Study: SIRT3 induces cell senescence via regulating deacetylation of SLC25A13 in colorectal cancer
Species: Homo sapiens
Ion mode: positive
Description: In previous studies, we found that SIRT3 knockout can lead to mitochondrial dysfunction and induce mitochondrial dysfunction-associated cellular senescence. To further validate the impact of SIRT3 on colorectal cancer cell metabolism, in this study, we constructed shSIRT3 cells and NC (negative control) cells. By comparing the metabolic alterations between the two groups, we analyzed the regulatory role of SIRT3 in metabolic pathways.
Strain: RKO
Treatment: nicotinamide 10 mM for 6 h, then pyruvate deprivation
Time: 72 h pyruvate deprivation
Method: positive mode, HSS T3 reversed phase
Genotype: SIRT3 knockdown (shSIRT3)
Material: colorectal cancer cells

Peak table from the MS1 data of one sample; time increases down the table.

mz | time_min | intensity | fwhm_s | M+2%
659.6669 | 10.03 | 3.9e5 | 18 | -
284.0548 | 10.05 | 2.6e6 | 7 | -
193.1302 | 10.05 | 7.2e5 | 5 | -
89.0711 | 10.05 | 3.5e5 | 6 | -
257.2209 | 10.06 | 8.4e5 | 5 | -
857.6655 | 10.08 | 4.3e5 | 11 | -
117.9592 | 10.08 | 4.1e5 | 39 | -
112.9666 | 10.08 | 3.7e5 | 69 | -
232.1355 | 10.08 | 3.5e5 | 9 | -
302.2673 | 10.08 | 3.1e5 | 8 | -
269.1998 | 10.10 | 3.7e6 | 5 | -
99.5122 | 10.10 | 1.2e6 | 108 | -
268.1921 | 10.10 | 5.7e5 | 5 | -
340.1559 | 10.11 | 2.3e6 | 5 | -
195.1595 | 10.11 | 1.2e6 | 5 | -
372.1819 | 10.11 | 7.3e5 | 5 | -
130.5211 | 10.11 | 3.4e5 | 29 | -
242.2829 | 10.11 | 3.0e5 | 10 | -
152.0158 | 10.13 | 5.4e6 | 6 | -
238.1764 | 10.13 | 1.3e6 | 5 | -
318.2986 | 10.13 | 9.3e5 | 6 | -
395.1250 | 10.13 | 5.1e5 | 6 | -
198.1843 | 10.15 | 1.1e6 | 5 | -
181.1578 | 10.15 | 6.4e5 | 6 | -
163.1474 | 10.15 | 4.4e5 | 5 | -
90.5070 | 10.16 | 1.2e6 | 34 | -
110.5216 | 10.16 | 9.6e5 | 22 | -
393.2228 | 10.16 | 3.6e5 | 4 | -
460.3244 | 10.18 | 3.9e5 | 5 | -
389.2486 | 10.18 | 3.6e5 | 7 | -
367.2670 | 10.18 | 3.5e5 | 6 | -
384.2935 | 10.19 | 3.9e5 | 6 | -
252.1213 | 10.19 | 3.2e5 | 4 | -
256.2623 | 10.21 | 1.1e6 | 7 | -
275.2698 | 10.23 | 2.4e6 | 6 | -
178.0346 | 10.23 | 1.7e6 | 5 | -
296.2547 | 10.23 | 1.2e6 | 5 | -
583.5137 | 10.23 | 5.1e5 | 4 | -
857.2650 | 10.23 | 3.8e5 | 24 | -
151.0607 | 10.23 | 3.3e5 | 8 | -
260.1670 | 10.24 | 1.0e6 | 6 | -
714.8051 | 10.24 | 5.1e5 | 16 | -
378.3191 | 10.24 | 4.8e5 | 5 | -
445.2690 | 10.24 | 3.4e5 | 5 | -
528.2348 | 10.26 | 2.7e6 | 5 | -
481.3095 | 10.26 | 1.1e6 | 111 | -
779.5138 | 10.26 | 9.8e5 | 7 | -
779.4229 | 10.26 | 7.5e5 | 7 | -
110.5202 | 10.26 | 7.2e5 | 5 | -
779.6057 | 10.26 | 6.5e5 | 9 | -
466.1983 | 10.26 | 6.4e5 | 5 | -
301.2832 | 10.26 | 5.2e5 | 5 | -
714.6383 | 10.26 | 5.1e5 | 31 | -
769.3283 | 10.26 | 4.6e5 | 21 | -
334.2932 | 10.27 | 2.2e6 | 5 | -
362.3243 | 10.27 | 1.4e6 | 6 | -
779.7876 | 10.27 | 5.4e5 | 10 | -
335.2198 | 10.27 | 3.8e5 | 12 | -
280.1420 | 10.27 | 3.1e5 | 6 | -
242.2463 | 10.29 | 4.0e5 | 6 | -
186.2207 | 10.30 | 3.1e6 | 5 | -
439.2989 | 10.30 | 1.8e6 | 53 | -
182.1167 | 10.30 | 1.1e6 | 8 | -
624.3915 | 10.30 | 4.8e5 | 4 | -
1048.5689 | 10.30 | 3.9e5 | 10 | -
316.2829 | 10.32 | 1.8e6 | 5 | -
839.4569 | 10.32 | 1.6e6 | 8 | -
265.0957 | 10.32 | 1.5e6 | 6 | -
1049.0699 | 10.32 | 1.3e6 | 8 | -
839.6568 | 10.32 | 1.2e6 | 10 | -
228.1219 | 10.32 | 1.1e6 | 8 | -
98.0136 | 10.32 | 6.1e5 | 59 | -
857.4644 | 10.32 | 3.3e5 | 5 | -
1048.8192 | 10.34 | 9.7e5 | 8 | -
839.8576 | 10.34 | 7.7e5 | 7 | -
840.0578 | 10.34 | 5.5e5 | 8 | -
302.2130 | 10.34 | 5.4e5 | 4 | -
857.5658 | 10.34 | 3.4e5 | 8 | -
335.1041 | 10.35 | 3.7e6 | 6 | -
160.0419 | 10.35 | 2.6e6 | 6 | -
99.0805 | 10.35 | 2.5e6 | 52 | -
254.2464 | 10.35 | 1.8e6 | 8 | -
176.0698 | 10.35 | 1.6e6 | 6 | -
357.0859 | 10.35 | 1.1e6 | 5 | -
288.2517 | 10.35 | 7.0e5 | 6 | -
1049.5707 | 10.35 | 6.3e5 | 10 | -
262.1060 | 10.35 | 6.3e5 | 6 | -
216.1008 | 10.35 | 3.6e5 | 6 | -
114.0372 | 10.35 | 3.3e5 | 6 | -
80.0498 | 10.37 | 4.6e6 | 23 | -
529.3681 | 10.37 | 3.4e6 | 5 | -
839.2568 | 10.37 | 1.2e6 | 7 | -
606.3390 | 10.37 | 4.2e5 | 6 | -
265.1877 | 10.37 | 3.8e5 | 4 | -
99.0136 | 10.37 | 3.4e5 | 6 | -
306.2082 | 10.38 | 5.7e5 | 4 | -
84.0446 | 10.40 | 4.2e6 | 60 | -
113.0343 | 10.40 | 3.5e6 | 111 | -
198.1843 | 10.40 | 2.7e6 | 6 | -
289.2470 | 10.40 | 2.4e6 | 6 | -
382.1522 | 10.40 | 2.1e6 | 5 | -
180.1738 | 10.40 | 1.9e6 | 5 | -
163.1473 | 10.40 | 7.5e5 | 6 | -
245.1735 | 10.40 | 7.0e5 | 6 | -
208.1686 | 10.40 | 6.8e5 | 6 | -
509.3540 | 10.40 | 6.3e5 | 4 | -
181.1578 | 10.40 | 6.3e5 | 5 | -
256.1318 | 10.40 | 4.8e5 | 5 | -
839.0552 | 10.40 | 4.2e5 | 8 | -
209.1526 | 10.40 | 3.8e5 | 7 | -
227.1631 | 10.40 | 3.4e5 | 6 | -
282.1450 | 10.42 | 8.8e5 | 6 | -
761.5014 | 10.42 | 5.1e5 | 6 | -
353.2281 | 10.42 | 4.7e5 | 5 | -
295.2252 | 10.42 | 4.4e5 | 5 | -
255.2498 | 10.42 | 3.4e5 | 7 | -
857.3650 | 10.42 | 3.3e5 | 18 | -
200.2363 | 10.43 | 1.4e6 | 6 | -
418.3867 | 10.43 | 8.2e5 | 5 | -
334.2932 | 10.43 | 5.3e5 | 4 | -
140.0698 | 10.43 | 3.9e5 | 11 | -
99.0136 | 10.43 | 3.8e5 | 9 | -
414.3303 | 10.45 | 2.7e6 | 5 | -
462.3402 | 10.45 | 8.4e5 | 8 | -
705.1350 | 10.45 | 4.3e5 | 14 | -
258.2778 | 10.46 | 8.0e5 | 5 | -
180.1010 | 10.46 | 5.3e5 | 5 | -
125.0957 | 10.46 | 5.2e5 | 11 | -
331.2824 | 10.48 | 2.8e6 | 34 | -
248.1467 | 10.48 | 5.6e5 | 11 | -
169.0487 | 10.48 | 4.2e5 | 5 | -
316.2829 | 10.48 | 3.7e5 | 4 | -
346.3296 | 10.49 | 4.4e5 | 5 | -
714.8053 | 10.49 | 3.1e5 | 6 | -
250.1107 | 10.51 | 3.6e6 | 6 | -
123.0549 | 10.51 | 3.4e6 | 95 | -
244.2622 | 10.51 | 1.8e6 | 5 | -
484.3010 | 10.51 | 6.5e5 | 4 | -
453.1856 | 10.51 | 6.1e5 | 5 | -
260.2360 | 10.51 | 4.9e5 | 4 | -
257.1305 | 10.51 | 4.6e5 | 4 | -
248.1268 | 10.51 | 4.0e5 | 5 | -
273.1254 | 10.51 | 3.8e5 | 4 | -
687.2114 | 10.53 | 2.4e6 | 9 | 13
304.2829 | 10.53 | 8.9e5 | 5 | -
276.2671 | 10.53 | 8.4e5 | 8 | -
169.0599 | 10.53 | 7.9e5 | 5 | -
214.2518 | 10.53 | 7.1e5 | 6 | -
528.1771 | 10.54 | 1.3e6 | 14 | -
94.0452 | 10.54 | 7.0e5 | 60 | -
169.1215 | 10.54 | 3.7e5 | 23 | -
133.1007 | 10.54 | 3.2e5 | 16 | -
98.5121 | 10.56 | 5.1e6 | 84 | -
445.1834 | 10.56 | 1.2e6 | 6 | -
353.1146 | 10.56 | 6.9e5 | 9 | -
151.1110 | 10.56 | 4.9e5 | 14 | -
93.0700 | 10.56 | 3.4e5 | 28 | -
219.1733 | 10.56 | 3.1e5 | 127 | -
280.2619 | 10.57 | 4.9e6 | 5 | -
168.0760 | 10.57 | 3.4e5 | 28 | -
448.2304 | 10.59 | 4.9e5 | 13 | -
431.2042 | 10.60 | 1.4e6 | 12 | -
155.1059 | 10.60 | 4.0e5 | 16 | -
122.0961 | 10.64 | 2.6e6 | 59 | -
286.2724 | 10.64 | 1.5e6 | 8 | -
214.1790 | 10.64 | 4.6e5 | 7 | -
243.2054 | 10.64 | 3.9e5 | 4 | -
119.0852 | 10.65 | 1.8e6 | 6 | -
183.9877 | 10.65 | 1.3e6 | 6 | -
268.2620 | 10.65 | 7.2e5 | 6 | -
167.9928 | 10.65 | 6.4e5 | 5 | -
239.2357 | 10.65 | 4.6e5 | 58 | -
659.4011 | 10.65 | 4.4e5 | 10 | -
330.2042 | 10.67 | 1.9e6 | 9 | -
114.0163 | 10.67 | 3.5e5 | 8 | -
314.2754 | 10.67 | 3.3e5 | 8 | -
510.3893 | 10.67 | 3.1e5 | 51 | -
445.1832 | 10.68 | 1.9e6 | 6 | -
496.3677 | 10.68 | 8.5e5 | 5 | -
421.1082 | 10.68 | 8.5e5 | 21 | -
462.2097 | 10.68 | 5.9e5 | 6 | -
478.3267 | 10.68 | 5.6e5 | 17 | -
318.6557 | 10.68 | 4.0e5 | 31 | -
80.0498 | 10.70 | 4.5e6 | 6 | -
90.5070 | 10.70 | 1.2e6 | 30 | -
96.8413 | 10.70 | 6.4e5 | 17 | -
75.5752 | 10.70 | 4.2e5 | 4 | -
140.0698 | 10.70 | 4.0e5 | 7 | -
346.3296 | 10.72 | 3.0e6 | 5 | -
797.6336 | 10.72 | 1.2e6 | 5 | -
233.1094 | 10.72 | 6.9e5 | 5 | -
112.5194 | 10.72 | 6.3e5 | 27 | -
318.1599 | 10.72 | 3.5e5 | 24 | -
304.6519 | 10.72 | 3.5e5 | 9 | -
496.2885 | 10.72 | 3.4e5 | 10 | -
343.2938 | 10.73 | 1.8e6 | 5 | -
524.2958 | 10.73 | 1.4e6 | 65 | -
306.1502 | 10.73 | 1.3e6 | 19 | -
330.7058 | 10.73 | 6.1e5 | 10 | -
316.2829 | 10.73 | 4.2e5 | 10 | -
444.1842 | 10.73 | 3.3e5 | 7 | -
524.7984 | 10.73 | 3.2e5 | 16 | -
340.2285 | 10.75 | 6.4e5 | 4 | -
496.3862 | 10.75 | 3.8e5 | 20 | -
79.0420 | 10.75 | 3.5e5 | 186 | -
295.1474 | 10.75 | 3.4e5 | 10 | -
296.1448 | 10.76 | 4.3e6 | 19 | -
534.2931 | 10.76 | 1.9e6 | 10 | -
104.1069 | 10.76 | 1.1e6 | 33 | -
316.6580 | 10.76 | 7.9e5 | 19 | -
99.0135 | 10.76 | 4.3e5 | 6 | -
523.7983 | 10.76 | 3.9e5 | 14 | -
991.6672 | 10.78 | 1.4e6 | 14 | 17
317.6581 | 10.78 | 9.8e5 | 26 | -
284.9596 | 10.78 | 7.2e5 | 5 | -
188.1060 | 10.78 | 6.0e5 | 6 | -
286.9565 | 10.78 | 5.6e5 | 4 | -
297.1317 | 10.78 | 5.2e5 | 7 | -
140.0697 | 10.78 | 3.5e5 | 5 | -
124.0829 | 10.78 | 3.4e5 | 26 | -
160.0961 | 10.78 | 3.1e5 | 16 | -
429.1884 | 10.79 | 1.5e6 | 5 | -
338.2589 | 10.79 | 1.2e6 | 10 | 36
307.1476 | 10.79 | 6.0e5 | 9 | -
214.2518 | 10.79 | 5.8e5 | 5 | -
151.0747 | 10.79 | 4.8e5 | 7 | -
133.0642 | 10.79 | 3.8e5 | 12 | -
95.0240 | 10.79 | 3.6e5 | 53 | -
523.2967 | 10.81 | 7.8e5 | 14 | -
288.6393 | 10.81 | 7.5e5 | 14 | -
297.1453 | 10.81 | 5.8e5 | 23 | -
535.2964 | 10.81 | 4.9e5 | 15 | -
112.5192 | 10.81 | 4.7e5 | 8 | -
123.0801 | 10.81 | 4.6e5 | 35 | -
1013.6477 | 10.81 | 4.4e5 | 6 | -
317.1596 | 10.81 | 4.4e5 | 14 | -
178.9898 | 10.81 | 4.3e5 | 33 | -
195.0642 | 10.83 | 1.8e6 | 7 | -
130.5211 | 10.83 | 8.9e5 | 4 | -
152.9942 | 10.83 | 7.8e5 | 42 | -
100.5099 | 10.83 | 5.5e5 | 51 | -
234.1308 | 10.83 | 3.7e5 | 42 | -
99.0135 | 10.83 | 3.4e5 | 4 | -
270.3140 | 10.84 | 1.2e6 | 4 | -
496.3679 | 10.84 | 6.0e5 | 6 | -
467.3306 | 10.84 | 4.4e5 | 52 | -
294.1575 | 10.84 | 3.3e5 | 5 | -
281.2460 | 10.84 | 3.1e5 | 39 | -
316.3193 | 10.86 | 2.5e6 | 7 | -
272.2934 | 10.86 | 5.2e5 | 7 | -
325.1669 | 10.86 | 3.8e5 | 7 | -
97.0397 | 10.86 | 3.5e5 | 37 | -
284.2932 | 10.89 | 2.4e6 | 6 | -
447.1990 | 10.89 | 9.9e5 | 6 | -
399.1263 | 10.89 | 4.7e5 | 10 | -
288.2517 | 10.89 | 3.4e5 | 4 | -
470.2856 | 10.90 | 1.7e6 | 5 | -
342.2984 | 10.90 | 6.9e5 | 5 | -
228.2675 | 10.90 | 6.2e5 | 6 | -
416.1528 | 10.90 | 5.9e5 | 22 | -
260.1665 | 10.92 | 4.6e6 | 15 | -
372.3087 | 10.92 | 1.6e6 | 5 | -
313.2719 | 10.92 | 1.4e6 | 42 | -
440.2750 | 10.92 | 1.2e6 | 5 | -
332.2859 | 10.92 | 6.7e5 | 5 | -
210.1842 | 10.92 | 3.3e5 | 5 | -
512.3322 | 10.93 | 5.0e6 | 6 | -
326.2130 | 10.93 | 3.2e6 | 5 | -
158.9853 | 10.93 | 1.3e6 | 123 | -
236.1399 | 10.93 | 6.6e5 | 5 | -
306.2774 | 10.93 | 6.2e5 | 4 | -
412.3036 | 10.93 | 5.1e5 | 4 | -
534.3143 | 10.93 | 4.6e5 | 4 | -
546.3511 | 10.95 | 1.1e6 | 31 | -
110.5184 | 10.95 | 5.6e5 | 20 | -
99.0137 | 10.95 | 4.5e5 | 16 | -
186.0904 | 10.97 | 3.6e6 | 5 | -
91.0543 | 10.97 | 2.5e6 | 5 | -
212.2362 | 10.97 | 5.3e5 | 4 | -
156.9899 | 10.98 | 3.5e6 | 121 | -
440.3116 | 10.98 | 1.4e6 | 17 | -
242.2829 | 10.98 | 4.7e5 | 5 | -
140.0700 | 10.98 | 3.6e5 | 39 | -
172.0960 | 10.98 | 3.3e5 | 44 | -
151.0608 | 10.98 | 3.0e5 | 26 | -
345.0850 | 11.00 | 2.7e6 | 7 | -
256.2984 | 11.00 | 2.4e6 | 5 | -
88.0217 | 11.00 | 1.8e6 | 5 | -
526.3748 | 11.00 | 1.0e6 | 28 | -
313.2356 | 11.00 | 6.2e5 | 7 | -
121.0426 | 11.00 | 5.1e5 | 5 | -
394.2400 | 11.00 | 3.2e5 | 11 | -
171.1483 | 11.01 | 1.3e6 | 9 | -
155.1535 | 11.01 | 1.1e6 | 7 | -
435.1648 | 11.01 | 7.8e5 | 5 | -
437.1622 | 11.01 | 4.4e5 | 5 | -
97.5144 | 11.01 | 3.9e5 | 94 | -
332.2859 | 11.01 | 3.6e5 | 7 | -
361.2718 | 11.01 | 3.5e5 | 29 | -
486.2929 | 11.01 | 3.3e5 | 17 | -
223.0953 | 11.03 | 5.0e6 | 6 | -
250.1764 | 11.03 | 4.1e6 | 6 | -
352.3051 | 11.03 | 3.7e6 | 5 | -
273.2521 | 11.03 | 1.2e6 | 8 | -
190.0489 | 11.03 | 9.6e5 | 6 | -
354.3346 | 11.03 | 9.4e5 | 5 | -
95.0856 | 11.03 | 9.4e5 | 15 | -
153.9926 | 11.03 | 7.3e5 | 103 | -
221.1614 | 11.03 | 5.7e5 | 4 | -
83.0856 | 11.03 | 5.1e5 | 7 | -
625.5155 | 11.03 | 4.3e5 | 66 | -
193.1578 | 11.04 | 1.4e6 | 6 | -
211.1682 | 11.04 | 1.0e6 | 8 | -
175.1473 | 11.04 | 9.0e5 | 6 | -
398.3244 | 11.04 | 6.3e5 | 4 | -
202.1124 | 11.04 | 5.5e5 | 6 | -
838.5452 | 11.04 | 5.1e5 | 72 | -
762.5243 | 11.04 | 3.9e5 | 42 | -
520.3374 | 11.04 | 3.1e5 | 16 | -
788.5413 | 11.06 | 1.0e6 | 61 | -
812.5392 | 11.06 | 7.2e5 | 62 | -
143.1060 | 11.06 | 3.1e5 | 30 | -
89.5068 | 11.07 | 2.3e6 | 93 | -
420.7615 | 11.07 | 6.4e5 | 9 | -
155.9929 | 11.07 | 5.6e5 | 7 | -
209.0119 | 11.07 | 5.2e5 | 57 | -
547.3542 | 11.07 | 4.4e5 | 25 | -
358.2755 | 11.07 | 4.2e5 | 9 | -
701.2125 | 11.07 | 3.5e5 | 7 | -
478.2905 | 11.07 | 3.5e5 | 36 | -
114.0163 | 11.07 | 3.4e5 | 26 | -
110.5216 | 11.09 | 2.2e6 | 20 | -
178.9898 | 11.09 | 5.5e5 | 9 | -
150.0907 | 11.09 | 3.4e5 | 4 | -
272.2205 | 11.10 | 1.7e6 | 5 | -
374.3608 | 11.10 | 1.4e6 | 5 | -
254.2101 | 11.10 | 1.3e6 | 5 | -
426.2954 | 11.10 | 9.2e5 | 5 | -
382.2331 | 11.10 | 8.4e5 | 5 | -
279.0918 | 11.10 | 5.6e5 | 4 | -
143.9802 | 11.10 | 4.0e5 | 63 | -
772.9328 | 11.10 | 3.2e5 | 27 | -
494.3583 | 11.10 | 3.2e5 | 38 | -
468.3062 | 11.12 | 1.9e6 | 19 | -
109.5214 | 11.12 | 1.9e6 | 102 | -
265.1807 | 11.12 | 1.3e6 | 7 | -
424.2435 | 11.12 | 7.3e5 | 7 | -
288.1421 | 11.12 | 6.1e5 | 6 | -
614.3625 | 11.12 | 5.5e5 | 31 | -
366.2902 | 11.12 | 5.1e5 | 6 | -
123.1164 | 11.12 | 4.1e5 | 13 | -
120.0252 | 11.13 | 2.1e6 | 76 | -
184.9847 | 11.13 | 1.7e6 | 60 | -
529.3542 | 11.13 | 9.3e5 | 5 | -
171.0756 | 11.13 | 5.7e5 | 37 | -
310.1605 | 11.13 | 5.5e5 | 23 | -
789.5428 | 11.13 | 4.9e5 | 66 | -
448.3395 | 11.13 | 4.8e5 | 4 | -
346.3296 | 11.15 | 3.4e6 | 5 | -
165.9821 | 11.15 | 8.4e5 | 36 | -
454.2906 | 11.15 | 6.9e5 | 28 | -
281.2935 | 11.15 | 6.8e5 | 5 | -
470.2854 | 11.15 | 5.6e5 | 4 | -
166.9899 | 11.15 | 3.8e5 | 35 | -
340.3191 | 11.16 | 4.4e5 | 5 | -
269.2097 | 11.16 | 3.8e5 | 35 | -
466.2905 | 11.18 | 2.9e6 | 5 | -
512.3321 | 11.18 | 1.8e6 | 5 | -
429.1884 | 11.18 | 1.3e6 | 6 | -
528.3055 | 11.18 | 1.2e6 | 36 | -
113.0165 | 11.18 | 1.1e6 | 72 | -
81.0450 | 11.18 | 8.3e5 | 99 | -
112.5194 | 11.18 | 6.4e5 | 23 | -
469.3097 | 11.18 | 5.2e5 | 22 | -
583.3208 | 11.18 | 3.9e5 | 47 | -
344.3139 | 11.18 | 3.8e5 | 4 | -
242.2828 | 11.19 | 2.1e6 | 5 | -
111.5217 | 11.19 | 2.0e6 | 84 | -
273.0894 | 11.19 | 1.6e6 | 5 | -
328.3191 | 11.19 | 1.2e6 | 4 | -
448.2436 | 11.19 | 7.2e5 | 5 | -
140.9906 | 11.19 | 3.6e5 | 31 | -
130.5211 | 11.21 | 1.2e6 | 8 | -
289.1409 | 11.21 | 1.1e6 | 12 | -
196.0158 | 11.21 | 1.1e6 | 21 | -
186.9801 | 11.21 | 6.7e5 | 61 | -
195.9925 | 11.21 | 6.7e5 | 36 | -
90.5070 | 11.22 | 1.6e6 | 46 | -
312.3243 | 11.24 | 1.9e6 | 6 | -
284.2204 | 11.24 | 1.0e6 | 5 | -
303.1719 | 11.24 | 3.3e5 | 5 | -
139.9872 | 11.25 | 5.5e6 | 107 | -
206.0657 | 11.25 | 2.1e6 | 5 | -
490.2901 | 11.25 | 1.2e6 | 5 | -
372.3451 | 11.25 | 6.2e5 | 5 | -
310.1525 | 11.25 | 5.8e5 | 17 | -
522.3204 | 11.25 | 4.5e5 | 9 | -
279.2304 | 11.25 | 4.2e5 | 17 | -
813.5421 | 11.25 | 3.8e5 | 52 | -
1043.6967 | 11.25 | 3.7e5 | 7 | -
